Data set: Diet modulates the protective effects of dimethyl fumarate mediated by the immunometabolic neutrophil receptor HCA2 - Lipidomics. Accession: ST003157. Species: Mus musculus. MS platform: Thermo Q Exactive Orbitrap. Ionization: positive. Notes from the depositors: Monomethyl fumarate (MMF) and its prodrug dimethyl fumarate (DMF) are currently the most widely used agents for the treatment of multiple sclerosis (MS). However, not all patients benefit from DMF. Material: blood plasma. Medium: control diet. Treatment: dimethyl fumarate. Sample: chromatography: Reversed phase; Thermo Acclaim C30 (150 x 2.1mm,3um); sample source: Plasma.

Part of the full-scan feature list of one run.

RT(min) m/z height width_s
5.98 801.0360 3.4e5 36
5.98 1062.0361 3.3e5 29
5.98 1007.9972 2.6e5 46
5.98 1076.3751 2.4e5 36
5.98 1051.6862 2.3e5 61
5.98 1076.7118 2.2e5 30
6.02 767.2618 4.8e5 44
6.02 1046.0203 4.3e5 51
6.06 778.5183 5.8e5 33
6.06 1062.3732 2.6e5 22
6.06 1022.6714 2.1e5 55
6.08 632.4663 4.4e5 14
6.08 778.0170 3.4e5 61
6.08 823.5705 3.2e5 20
6.08 801.5390 2.5e5 23
6.10 767.5130 5.0e5 44
6.13 1032.0144 8.3e5 44
6.13 1016.6698 7.5e5 52
6.13 1047.3613 3.9e5 30
6.13 475.2978 2.9e5 7
6.13 779.0227 2.8e5 31
6.13 964.6427 2.6e5 47
6.13 464.4315 2.2e5 7
6.16 780.5548 6.1e5 13
6.16 1032.6862 5.2e5 32
6.16 790.2818 3.2e5 25
6.16 1008.3326 2.8e5 36
6.18 1017.3392 1.0e6 37
6.18 1001.9944 9.3e5 50
6.18 778.2683 6.3e5 46
6.18 1031.3451 5.7e5 55
6.18 1018.6829 5.0e5 22
6.18 756.0040 3.4e5 58
6.18 745.2488 3.3e5 42
6.18 744.9973 2.4e5 53
6.18 1037.3466 2.3e5 44
6.18 993.9931 2.3e5 35
6.18 468.3841 2.3e5 9
6.18 756.7576 2.2e5 31
6.21 1017.0044 1.2e6 40
6.21 1004.3431 2.8e5 23
6.21 768.0166 2.5e5 29
6.21 978.6469 2.5e5 45
6.21 963.9732 2.0e5 37
6.21 949.2980 2.0e5 38
6.23 987.3194 1.0e6 50
6.25 972.6441 1.1e6 53
6.25 957.9688 1.0e6 57
6.25 1003.6716 7.1e5 25
6.25 1004.0074 5.9e5 19
6.25 989.3324 5.5e5 23
6.25 625.3697 5.4e5 10
6.25 776.5806 5.0e5 16
6.25 756.2553 4.3e5 47
6.25 767.0104 3.2e5 55
6.25 661.5290 3.2e5 12
6.25 767.7641 3.0e5 44
6.25 745.4998 2.7e5 50
6.25 598.4324 2.1e5 8
6.28 774.5660 8.5e5 23
6.28 988.6600 8.1e5 27
6.28 944.2975 7.0e5 36
6.28 988.9968 6.9e5 24
6.28 852.5556 5.0e5 14
6.28 606.4771 4.8e5 10
6.28 993.6580 2.9e5 33
6.28 650.4412 2.3e5 10
6.28 784.5850 2.2e5 14
6.35 725.5607 4.0e5 11
6.35 934.9583 2.4e5 36
6.35 745.7511 2.2e5 34
6.35 734.2422 2.1e5 57
6.38 943.2936 9.3e5 52
6.38 973.9846 7.1e5 30
6.38 585.4135 6.7e5 11
6.38 850.2543 2.4e5 9
6.38 776.8660 2.1e5 17
6.40 928.6182 9.3e5 57
6.40 1138.7588 7.5e5 8
6.40 913.9427 7.4e5 54
6.40 959.3092 7.2e5 29
6.40 944.6339 6.7e5 30
6.40 1159.6875 5.8e5 8
6.40 686.1835 5.4e5 10
6.40 899.2669 5.2e5 65
6.40 1143.7134 5.1e5 8
6.40 929.9584 5.0e5 32
6.40 775.5694 4.1e5 23
6.40 752.5244 3.5e5 13
6.40 1358.7822 2.6e5 8
6.40 597.4135 2.6e5 8
6.44 691.5398 5.0e5 11
6.44 640.4562 2.2e5 9
6.44 747.5144 2.0e5 17
6.46 655.4921 4.2e5 19
6.51 576.4665 4.2e5 10
6.51 930.6318 3.6e5 23
6.51 626.2165 2.5e5 11
6.51 620.4306 2.4e5 10
6.51 687.5449 2.2e5 19
6.51 847.6917 2.0e5 10
6.53 899.6019 8.6e5 48
6.53 899.9364 6.8e5 43
6.53 884.5915 5.2e5 49
6.53 915.2835 4.0e5 30
6.53 900.2710 3.9e5 41
6.53 930.9668 2.0e5 21
6.56 828.5557 2.8e6 16
6.59 592.4712 8.1e5 14
6.59 728.5239 4.9e5 24
6.59 869.9158 3.2e5 54
6.59 855.2398 2.5e5 47
6.59 885.9322 2.4e5 33
6.61 850.5378 3.2e5 16
6.61 885.5956 3.2e5 47
6.63 594.4504 2.3e6 14
6.63 447.3452 9.5e5 25
6.63 616.4325 4.1e5 11
6.66 717.5559 1.9e6 11
6.66 739.5379 5.0e5 10
6.66 567.4392 3.0e5 13
6.66 1472.8295 2.1e5 10
6.69 620.4927 3.9e5 11
6.72 1261.7656 3.6e5 10
6.72 1283.7476 2.3e5 10
6.72 588.4371 2.0e5 16
6.75 469.3293 1.6e6 8
6.75 566.4552 1.4e6 14
6.75 801.5896 5.2e5 15
6.75 693.5286 2.6e5 14
6.77 878.5711 2.9e6 11
6.77 821.5626 4.8e5 15
6.77 900.5548 3.1e5 18
6.77 729.5277 2.3e5 24
6.77 840.8988 2.2e5 52
6.80 832.5139 2.9e5 11
6.82 821.8976 2.8e5 16
6.82 1247.7588 2.3e5 12
6.84 599.4286 9.3e5 9
6.84 824.5792 4.4e5 38
6.84 821.2290 2.3e5 16
6.87 802.5960 6.9e5 19
6.87 806.8869 5.1e5 21
6.87 817.6428 3.3e5 11
6.87 1001.6881 2.9e5 16
6.87 855.9085 2.8e5 49
6.90 772.5499 8.9e5 15
6.90 469.3651 4.2e5 8
6.90 979.6742 3.5e5 22
6.93 675.5438 8.3e6 13
6.93 697.5257 2.6e6 13
6.93 792.2115 6.1e5 15
6.93 512.4674 4.5e5 15
6.93 868.5092 3.0e5 18
6.93 765.5138 2.9e5 12
6.96 800.5201 1.6e6 16
6.96 794.5312 2.0e5 22
6.98 788.5468 6.5e5 8
6.98 783.5918 6.4e5 8
6.98 810.5282 6.2e5 8
6.98 822.5641 5.3e5 30
6.98 887.5121 5.0e5 13
6.98 480.2771 3.5e5 8
6.98 938.5100 3.2e5 15
6.98 1535.8756 2.6e5 7
6.98 1006.4988 2.6e5 13
6.98 860.4942 2.1e5 10
7.02 1210.8118 2.3e6 13
7.02 870.5222 1.8e6 15
7.02 1215.7666 1.4e6 11
7.02 1231.7411 9.9e5 9
7.02 630.4458 7.0e5 13
7.02 777.2014 6.1e5 19
7.02 818.5073 5.9e5 15
7.02 678.5067 4.7e5 15
7.02 516.4249 4.4e5 11
7.02 957.6601 3.5e5 17
7.07 1372.7937 9.2e6 12
7.07 1394.7756 4.9e6 12
7.07 1389.8203 3.6e6 12
7.07 608.4640 2.4e6 13
7.07 599.5023 1.0e6 14
7.07 521.3804 1.0e6 11
7.07 1416.7562 1.0e6 12
7.07 791.8766 4.2e5 20
7.07 719.8731 3.9e5 12
7.07 1484.7472 3.6e5 14
7.07 1354.7857 3.5e5 9
7.07 1226.8048 3.3e5 13
7.07 881.5146 3.3e5 12
7.07 808.5628 3.1e5 18
7.07 1606.0778 2.9e5 12
7.07 1501.7320 2.3e5 9
7.07 1012.5254 2.3e5 14
7.07 980.6337 2.1e5 26
7.07 748.5486 2.0e5 23
7.11 876.5500 8.6e6 14
7.11 705.5523 3.8e6 12
7.11 894.5223 1.8e6 18
7.11 776.5764 1.0e6 13
7.11 944.5376 9.8e5 14
7.11 727.5347 7.5e5 12
7.11 766.5366 6.8e5 16
7.11 747.8498 6.5e5 22
7.11 762.5273 5.3e5 17
7.11 797.5557 3.9e5 14
7.11 892.5241 3.8e5 14
7.11 911.5127 3.7e5 32
7.11 573.4870 2.6e5 12
7.11 1609.0978 2.2e5 9
7.11 961.5281 2.2e5 12
7.11 1680.0999 2.1e5 9
7.14 791.5276 2.5e6 13
7.14 874.5557 1.9e6 13
7.14 798.5631 1.4e6 16
7.14 494.5649 1.3e6 12
7.14 739.5125 9.9e5 17
7.14 1527.0831 6.5e5 9
7.14 664.4675 6.3e5 11
7.14 808.5168 5.8e5 16
7.14 927.5026 5.6e5 13
7.14 842.5083 5.2e5 16
7.14 859.5145 5.1e5 15
7.14 683.5471 5.1e5 11
7.14 781.4973 3.7e5 20
7.14 820.5456 3.3e5 16
7.14 935.6473 3.1e5 20
7.14 913.6318 2.6e5 22
7.14 876.5085 2.4e5 8
7.14 962.5094 2.1e5 24
7.18 719.5685 4.0e5 17
7.18 959.1231 2.5e5 22
7.18 647.5026 2.4e5 9
7.18 902.5647 2.4e5 9
7.18 1063.4758 2.3e5 30
7.22 880.5843 9.9e5 15
7.22 634.4798 9.0e5 13
7.22 1169.7139 7.6e5 10
7.22 1430.8346 7.3e5 13
7.22 1452.8175 5.3e5 10
7.22 1090.7459 3.8e5 21
7.22 366.3721 3.8e5 10
7.22 726.5040 3.2e5 17
7.22 1191.6966 3.1e5 10
7.22 1447.8636 2.3e5 8
7.22 1475.8439 2.2e5 8
7.22 1112.7593 2.2e5 12
7.25 704.5214 1.5e6 21
7.25 1153.7191 7.2e5 10
7.25 748.1842 6.6e5 24
7.25 1105.6959 5.6e5 10
7.25 1083.7139 4.2e5 10
7.25 694.5301 4.0e5 10
7.25 597.4870 3.9e5 17
7.25 936.6090 3.2e5 23
7.25 1175.7006 3.1e5 12
7.25 728.5195 2.2e5 26
7.29 776.5195 3.4e6 12
7.29 733.1740 7.3e5 19
7.29 844.5066 6.5e5 14
7.29 738.5061 5.2e5 12
7.29 1068.7316 4.6e5 16
7.29 770.5610 3.3e5 14
7.29 1243.7494 3.1e5 10
7.29 796.5841 2.4e5 10
7.31 829.6791 7.8e5 14
7.31 958.6201 2.9e5 22
7.31 851.6591 2.4e5 16
7.35 762.5046 8.2e5 12
7.35 812.5205 4.6e5 10
7.35 850.5935 4.6e5 21
7.35 340.3565 2.3e5 8
7.39 774.5636 4.5e6 12
7.39 1069.2343 8.1e5 16
7.39 796.5455 7.2e5 14
7.39 718.4989 6.6e5 19
7.39 703.8233 5.4e5 24
7.39 764.5190 5.1e5 16
7.39 590.4801 4.0e5 11
7.39 910.5078 3.8e5 14
7.39 889.6201 3.7e5 12
7.39 914.5962 3.2e5 20
7.39 621.4878 3.0e5 12
7.39 937.1094 2.8e5 21
7.39 631.4899 2.3e5 20
7.39 934.5537 2.3e5 17
7.42 920.5377 3.8e6 17
7.42 630.4460 3.3e6 16
7.42 742.5372 1.8e6 21
7.42 868.5234 1.2e6 14
7.42 1633.0980 1.0e6 9
7.42 988.5248 8.3e5 14
7.42 780.4783 8.0e5 13
7.42 830.6503 7.7e5 13
7.42 1610.1137 7.5e5 10
7.42 937.5277 7.5e5 17
7.42 1046.7199 6.4e5 24
7.42 830.6344 5.9e5 13
7.42 1683.1156 5.4e5 11
7.42 1660.1300 5.4e5 9
7.42 780.4931 5.1e5 13
7.42 860.4903 4.4e5 13
7.42 784.5660 4.3e5 16
7.42 1124.4990 3.3e5 14
7.42 625.4432 3.2e5 8
7.42 803.6603 3.2e5 18
7.42 839.6001 3.0e5 13
7.42 780.6489 2.5e5 11
7.42 828.0455 2.3e5 16
7.42 924.2678 2.2e5 11
7.45 870.5221 3.1e6 16
7.45 429.3718 1.2e6 18
7.45 818.5082 9.5e5 16
7.45 780.6275 7.8e5 16
7.45 780.6132 4.3e5 13
7.45 1056.5142 3.9e5 16
7.45 848.5765 3.8e5 15
7.45 810.5934 3.4e5 16
7.45 1006.4977 3.1e5 13
7.45 657.5057 2.2e5 11
7.45 743.4611 2.1e5 10
7.50 752.5194 8.5e6 15
7.50 727.5741 2.9e6 18
7.50 820.5070 1.7e6 15
7.50 693.5270 8.4e5 16
7.50 749.5555 8.0e5 16
7.50 760.1998 4.0e5 11
7.50 485.3593 3.8e5 11
7.50 768.4958 3.7e5 13
7.50 1532.0655 2.7e5 9
7.50 871.0701 2.3e5 21
7.50 1074.4824 2.2e5 9
7.50 1511.0875 2.1e5 9
7.50 771.5363 2.1e5 9
7.52 623.5025 3.3e6 14
7.52 900.5577 1.2e6 14
7.52 905.5152 8.4e5 12
7.52 927.4956 7.0e5 16
7.52 445.3666 4.6e5 18
7.52 884.5359 4.4e5 14
7.52 938.5094 4.4e5 9
7.52 1496.8197 3.8e5 7
7.52 839.5544 2.6e5 13
7.57 1024.7066 1.1e6 18
7.57 800.5788 5.3e5 23
7.57 738.6456 4.4e5 11
7.57 689.1492 4.4e5 20
7.57 762.5417 2.5e5 9
7.57 893.0848 2.4e5 24
7.57 832.6586 2.1e5 9
7.61 826.5339 5.1e6 12
7.61 721.5843 4.4e6 13
7.61 790.5735 1.2e6 13
7.61 743.5680 1.0e6 11
7.61 894.5219 7.9e5 12
7.61 836.4936 5.8e5 14
7.61 824.5774 5.2e5 24
7.61 827.5961 5.0e5 16
7.61 674.4730 4.9e5 20
7.61 689.8174 3.7e5 24
7.64 846.5211 8.4e6 17
7.64 1534.0788 4.0e6 14
7.64 814.5338 3.3e6 16
7.64 756.4813 2.3e6 17
7.64 794.5092 1.9e6 17
7.64 1002.6941 1.6e6 21
7.64 1467.0875 1.5e6 8
7.64 1227.7521 1.4e6 11
7.64 756.4966 1.4e6 17
7.64 1249.7369 1.3e6 11
7.64 863.5092 1.3e6 14
7.64 980.6813 1.1e6 25
7.64 914.5082 8.7e5 18
7.64 835.6016 8.3e5 14
7.64 880.5801 6.6e5 19
7.64 1602.0725 6.2e5 36
7.64 982.4960 5.4e5 16
7.64 906.5979 5.1e5 11
7.64 719.4597 5.1e5 17
7.64 815.5981 4.8e5 14
7.64 649.5164 4.6e5 16
7.69 856.5830 7.8e6 19
7.69 1512.0970 3.5e6 17
7.69 788.5201 1.6e6 14
7.69 1517.1017 1.6e6 11
7.69 738.5033 1.3e6 14
7.69 1181.3142 1.1e6 14
7.69 804.0425 9.3e5 14
7.69 1216.3134 8.5e5 11
7.69 1632.0934 7.4e5 8
7.69 597.4848 6.3e5 14
7.69 1445.1048 6.0e5 11
7.69 1215.3090 6.0e5 14
7.69 1659.1093 5.6e5 8
7.69 1571.0798 5.5e5 14
7.69 1549.0996 5.3e5 17
7.69 1594.0827 5.2e5 14
7.69 766.5351 4.7e5 14
7.69 793.0532 4.0e5 15
7.69 647.5015 3.6e5 16
